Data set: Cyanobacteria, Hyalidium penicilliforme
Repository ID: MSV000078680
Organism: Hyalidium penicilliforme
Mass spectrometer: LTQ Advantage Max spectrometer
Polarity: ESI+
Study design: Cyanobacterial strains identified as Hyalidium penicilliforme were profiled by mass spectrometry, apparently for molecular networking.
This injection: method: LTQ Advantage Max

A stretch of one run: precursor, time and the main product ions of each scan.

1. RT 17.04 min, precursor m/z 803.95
      m/z     Abund
-------------------
  487.289       414
  606.255       243
  665.888       361
  690.622       371
  706.973       423
  742.945       289
  771.376       367
  772.263       513
  775.423       332
  785.351       999

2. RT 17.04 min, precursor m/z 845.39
      m/z     Abund
-------------------
  451.796       271
  454.457       219
  520.588       232
  554.962       247
  618.345       404
  787.573       564
  798.350       210
  812.674       261
  813.480       488
  826.677       999

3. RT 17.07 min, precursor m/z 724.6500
      m/z     Abund
-------------------
  315.192       264
  319.018       389
  357.402       194
  358.186       310
  484.889       999
  503.029       276
  544.636       538
  604.752       292
  664.337       206
  706.194       255

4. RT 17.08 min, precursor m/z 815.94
      m/z     Abund
-------------------
  293.320       210
  377.263       168
  399.131       299
  563.310       128
  606.899       126
  705.188       378
  748.202       187
  797.693       427
  798.768       999
  800.303       160

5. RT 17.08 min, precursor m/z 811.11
      m/z     Abund
-------------------
  600.084        41
  608.190        43
  667.289        22
  668.089       104
  669.069        37
  728.018       999
  729.010       389
  730.034        38

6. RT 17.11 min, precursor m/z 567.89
      m/z     Abund
-------------------
  233.974       187
  262.036       558
  423.062       621
  438.980       406
  445.246       543
  454.124       570
  473.164       115
  486.022       999
  496.120       161
  519.223       156

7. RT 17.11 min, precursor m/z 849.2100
      m/z     Abund
-------------------
  365.402       195
  586.275       220
  602.442       212
  604.273       190
  605.020       315
  622.119       216
  699.559       190
  717.616       207
  816.535       765
  830.109       999

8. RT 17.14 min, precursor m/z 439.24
      m/z     Abund
-------------------
  199.093       239
  217.175       653
  235.129       999
  241.253       104
  278.135       116
  283.056       193
  311.093       293
  408.313        74
  409.401       109
  421.134       941

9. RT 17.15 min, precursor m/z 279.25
      m/z     Abund
-------------------
   94.984       353
  109.026       267
  123.101       302
  151.040       222
  195.139       300
  204.867       299
  209.007       385
  223.049       349
  243.254       733
  261.186       999

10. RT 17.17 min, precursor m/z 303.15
      m/z     Abund
-------------------
  133.071       122
  145.075       107
  147.031       189
  159.143       147
  161.099       228
  173.178       294
  175.133       188
  187.180       343
  267.285       331
  285.227       999

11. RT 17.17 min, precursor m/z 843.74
      m/z     Abund
-------------------
  587.861       626
  599.478       553
  617.090       530
  763.443       628
  786.412       510
  806.964       633
  811.419       999
  825.032       628
  825.681       661
  828.338       551

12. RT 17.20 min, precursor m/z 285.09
      m/z     Abund
-------------------
   88.026       509
  102.051       128
  173.061        99
  187.075       159
  210.995       165
  213.255       155
  243.059       104
  249.005       106
  257.238       477
  267.258       999

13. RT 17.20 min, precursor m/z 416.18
      m/z     Abund
-------------------
  130.959        83
  138.917       284
  165.080       124
  170.978       110
  213.229       284
  247.117       999
  248.285        87
  249.244       162
  279.058       261
  367.252        94

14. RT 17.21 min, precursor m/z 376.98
      m/z     Abund
-------------------
  137.090       211
  147.137       214
  163.033       228
  183.218       244
  245.133       261
  294.253       208
  330.394       303
  344.192       999
  345.196       406
  358.285       609

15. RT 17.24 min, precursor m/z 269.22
      m/z     Abund
-------------------
  159.065       354
  173.022       439
  185.153       865
  199.126       374
  209.145       444
  213.181       999
  227.155       480
  240.799       971
  251.263       900
  253.959       549

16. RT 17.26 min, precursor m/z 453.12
      m/z     Abund
-------------------
  295.105        81
  318.293       166
  324.006       999
  337.382       233
  373.302       188
  417.448       118
  420.715       296
  421.409       165
  434.423       220
  435.390       142

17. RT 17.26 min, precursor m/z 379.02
      m/z     Abund
-------------------
  161.150       186
  175.173       209
  189.186       145
  239.070       123
  269.150       329
  287.310       999
  319.099       215
  337.325       134
  360.243       277
  361.285       613

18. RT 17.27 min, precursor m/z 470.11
      m/z     Abund
-------------------
  302.100       168
  390.364       256
  412.444       179
  434.371       406
  437.231       147
  438.228       999
  441.511       186
  442.907       124
  451.373       255
  452.143       407

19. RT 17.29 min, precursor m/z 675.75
      m/z     Abund
-------------------
  234.054       283
  261.979       619
  408.891       299
  423.047       999
  492.123       699
  546.237       406
  594.766       400
  603.658       951
  616.378       612
  649.379       608

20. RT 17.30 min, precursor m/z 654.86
      m/z     Abund
-------------------
  563.178       257
  568.363       373
  583.213       185
  591.588       212
  595.276       205
  613.932       265
  622.434       421
  623.411       700
  636.189       496
  637.342       999

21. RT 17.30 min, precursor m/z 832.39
      m/z     Abund
-------------------
  553.131       619
  583.511       999
  593.218       422
  605.156       359
  659.691       587
  671.593       424
  673.539       436
  772.179       371
  800.653       626
  814.423       559

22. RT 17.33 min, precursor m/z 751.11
      m/z     Abund
-------------------
  484.929        21
  549.066        45
  609.013       174
  610.034        53
  669.006       999
  670.038       274
  671.051        59

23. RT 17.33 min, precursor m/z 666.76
      m/z     Abund
-------------------
  422.296       385
  440.279       702
  460.380       242
  462.285       412
  478.290       383
  479.392       330
  539.118       577
  606.264       999
  607.331       550
  648.179       715

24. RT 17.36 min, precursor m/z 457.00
      m/z     Abund
-------------------
  302.053       221
  323.253       197
  337.133       272
  357.288       189
  380.408       499
  397.434       199
  398.479       999
  407.384       192
  429.080       207
  438.925       225

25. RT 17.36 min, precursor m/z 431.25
      m/z     Abund
-------------------
  144.035        26
  234.220        72
  236.139       999
  280.183        65
  281.195       166
  337.152       230
  385.360        46
  399.290        30
  412.427        27
  413.314        83

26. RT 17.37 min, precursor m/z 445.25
      m/z     Abund
-------------------
  318.210       798
  329.233       510
  367.270       300
  385.173       397
  407.444       269
  409.257       258
  413.089       999
  415.338       369
  416.270       334
  427.255       721

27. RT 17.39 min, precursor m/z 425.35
      m/z     Abund
-------------------
  181.082        93
  217.167       100
  226.981       284
  235.112       285
  269.064       496
  287.136        69
  296.958       876
  353.292        45
  389.226        71
  407.090       999

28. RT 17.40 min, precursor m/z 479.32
      m/z     Abund
-------------------
  267.107       224
  281.076       104
  447.237       999
  461.266        98

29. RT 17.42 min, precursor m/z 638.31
      m/z     Abund
-------------------
  233.959       211
  261.910       582
  423.091       999
  427.294       168
  506.309       217
  543.673       417
  557.602       193
  566.670       542
  624.390       229
  627.346       447

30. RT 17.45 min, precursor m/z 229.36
      m/z     Abund
-------------------
  104.922       452
  130.099       252
  131.080       154
  145.118       260
  151.001       999
  159.092       263
  167.168       120
  173.145       302
  200.995       232
  211.049       662

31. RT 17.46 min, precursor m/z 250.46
      m/z     Abund
-------------------
   82.947       129
   93.077        72
   96.941        58
   97.972       452
  107.110       105
  135.066       115
  152.991       999
  154.056       178
  170.149       182
  208.172        64

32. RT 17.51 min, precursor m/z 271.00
      m/z     Abund
-------------------
  120.973       429
  145.140       355
  147.169       655
  160.939       516
  173.091       753
  187.135       375
  189.142       446
  201.102       700
  229.261       999
  239.158       358

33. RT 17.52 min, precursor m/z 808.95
      m/z     Abund
-------------------
  599.125        51
  607.077        28
  667.033       130
  668.099        31
  726.984       999
  728.018       297
  729.059        63

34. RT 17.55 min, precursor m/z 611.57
      m/z     Abund
-------------------
  494.308        23
  537.401       246
  538.387       278
  539.335        81
  551.382        50
  565.364       214
  567.293       999
  568.398       343
  579.313        43
  593.203        34

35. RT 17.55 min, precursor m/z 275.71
      m/z     Abund
-------------------
  111.035        66
  165.135       112
  173.189        91
  181.160       999
  183.095        57
  191.067       732
  219.166        49
  229.168       103
  239.204       197
  257.214       283

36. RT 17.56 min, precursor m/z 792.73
      m/z     Abund
-------------------
  325.186        30
  492.248        30
  549.353       718
  550.421       225
  581.377       999
  582.399       281
  680.438        47
  681.440        26
  760.483        24

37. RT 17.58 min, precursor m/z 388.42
      m/z     Abund
-------------------
  130.960       128
  137.001        95
  138.929       186
  145.041        95
  165.043        92
  171.161       147
  213.129       135
  247.098       334
  328.287       999
  352.248       132

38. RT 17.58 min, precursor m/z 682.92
      m/z     Abund
-------------------
  234.000       133
  261.902       380
  423.071       999
  424.232       268
  441.144       201
  506.240       140
  553.506        94
  566.150       155
  649.067       366
  650.265       156

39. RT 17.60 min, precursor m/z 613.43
      m/z     Abund
-------------------
  538.379        60
  539.411       300
  540.330       222
  553.367        72
  567.264       337
  568.595       191
  569.418       999
  570.403       144
  581.237        59
  595.359        43

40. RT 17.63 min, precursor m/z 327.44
      m/z     Abund
-------------------
  165.964       527
  171.184       683
  211.172       421
  227.914       559
  232.993       999
  258.046       682
  271.022       516
  272.132       695
  300.726       424
  309.241       795

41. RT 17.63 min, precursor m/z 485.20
      m/z     Abund
-------------------
  373.433       289
  386.406       314
  402.974       266
  425.223       472
  427.357       999
  455.312       313
  457.071       469
  467.137       503
  468.210       318
  471.362       274

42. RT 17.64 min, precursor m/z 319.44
      m/z     Abund
-------------------
  170.151       267
  179.102       804
  193.167       385
  211.120       376
  221.045       601
  225.024       303
  259.316       361
  278.347       558
  292.211       400
  301.156       999

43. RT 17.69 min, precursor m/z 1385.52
      m/z     Abund
-------------------
  502.374        28
  649.460        27
  671.388       999
  672.418       280
  737.323       949
  738.425       246
  963.427        60
  964.571        31
 1221.576        92
 1222.500        81

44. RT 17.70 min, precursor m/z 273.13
      m/z     Abund
-------------------
  171.208       964
  174.986       654
  181.218       302
  215.216       365
  216.997       898
  226.932       742
  244.043       290
  257.187       999

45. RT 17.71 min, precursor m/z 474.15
      m/z     Abund
-------------------
  144.063        38
  230.125       113
  236.182       999
  237.047        41
  313.344       238
  442.420        54
  443.449        55
  446.480        56
  455.939       110
  456.544       668

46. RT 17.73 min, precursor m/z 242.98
      m/z     Abund
-------------------
  119.129       234
  151.065       142
  169.081       287
  173.089       254
  185.007       325
  187.106       999
  201.166       141
  206.884       262
  215.109       481
  226.169       217

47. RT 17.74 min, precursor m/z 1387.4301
      m/z     Abund
-------------------
  671.432       999
  672.442       907
  673.430       195
  737.326       822
  738.357       822
  739.346       337
  964.498        67
 1221.735        66
 1222.537       199
 1223.514        92

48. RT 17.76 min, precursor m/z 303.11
      m/z     Abund
-------------------
  133.147        60
  179.163       195
  190.149        76
  201.138       238
  211.130        39
  221.252        67
  232.197       112
  261.307        62
  267.276       387
  285.071       999

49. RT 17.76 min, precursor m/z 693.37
      m/z     Abund
-------------------
  234.068       165
  262.042       426
  423.100       999
  424.104        92
  539.416       118
  564.087        99
  598.876        84
  621.816       288
  649.160       146
  675.340        84

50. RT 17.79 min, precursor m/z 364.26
      m/z     Abund
-------------------
  141.067        81
  141.965       102
  143.124       134
  249.098        76
  250.144       140
  251.190        68
  279.215       115
  280.308       150
  330.304        98
  332.269       999

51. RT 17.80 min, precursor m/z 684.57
      m/z     Abund
-------------------
  261.981       480
  263.036       291
  423.040       978
  424.140       999
  425.158       309
  441.105       183
  611.889       184
  649.171       364
  650.176       506
  651.223       293

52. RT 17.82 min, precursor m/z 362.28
      m/z     Abund
-------------------
  131.014        80
  140.932        89
  142.051        74
  144.997        67
  171.079       113
  213.175        72
  248.167        65
  249.110       153
  278.317       180
  330.150       999

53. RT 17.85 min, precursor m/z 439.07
      m/z     Abund
-------------------
  181.215        45
  217.260        72
  221.122       240
  235.060       252
  241.002       222
  283.197       213
  310.992       657
  319.203       104
  403.088        48
  421.239       999

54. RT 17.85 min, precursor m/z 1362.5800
      m/z     Abund
-------------------
  423.046       221
  506.044       291
  623.581       267
  649.315       708
  671.461       264
  941.440       999
 1102.359       248
 1174.038       321
 1282.659       254
 1329.595       253

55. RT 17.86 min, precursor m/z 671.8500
      m/z     Abund
-------------------
  302.069       112
  401.303       257
  410.116        86
  445.218        83
  463.042       108
  500.369       107
  507.326       999
  508.426       481
  653.309       556
  654.393       238

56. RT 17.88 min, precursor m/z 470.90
      m/z     Abund
-------------------
  143.063       246
  287.829       171
  318.379       206
  319.310       191
  358.325       260
  391.001       533
  396.212       210
  400.472       268
  412.328       999
  424.131       165

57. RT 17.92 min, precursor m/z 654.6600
      m/z     Abund
-------------------
  482.564       343
  593.341       382
  594.497       342
  610.561       828
  611.431       323
  617.901       508
  622.346       999
  636.323       724
  637.348       543
  639.367       296

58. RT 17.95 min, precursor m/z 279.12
      m/z     Abund
-------------------
  149.022       446
  159.031       104
  201.065        85
  204.123       176
  204.826       999
  209.112        90
  219.043       134
  222.994       112
  243.151       348
  261.135       352

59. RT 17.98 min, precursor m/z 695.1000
      m/z     Abund
-------------------
  233.949       245
  261.863       431
  263.013       165
  423.082       999
  424.068       657
  425.217       228
  565.306       166
  612.061       672
  613.377       295
  622.840       626

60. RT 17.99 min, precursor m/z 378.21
      m/z     Abund
-------------------
  131.049       212
  158.016        99
  171.172       248
  213.103       198
  247.247       999
  264.208       113
  279.289       206
  296.103       222
  346.273       825
  360.051       512
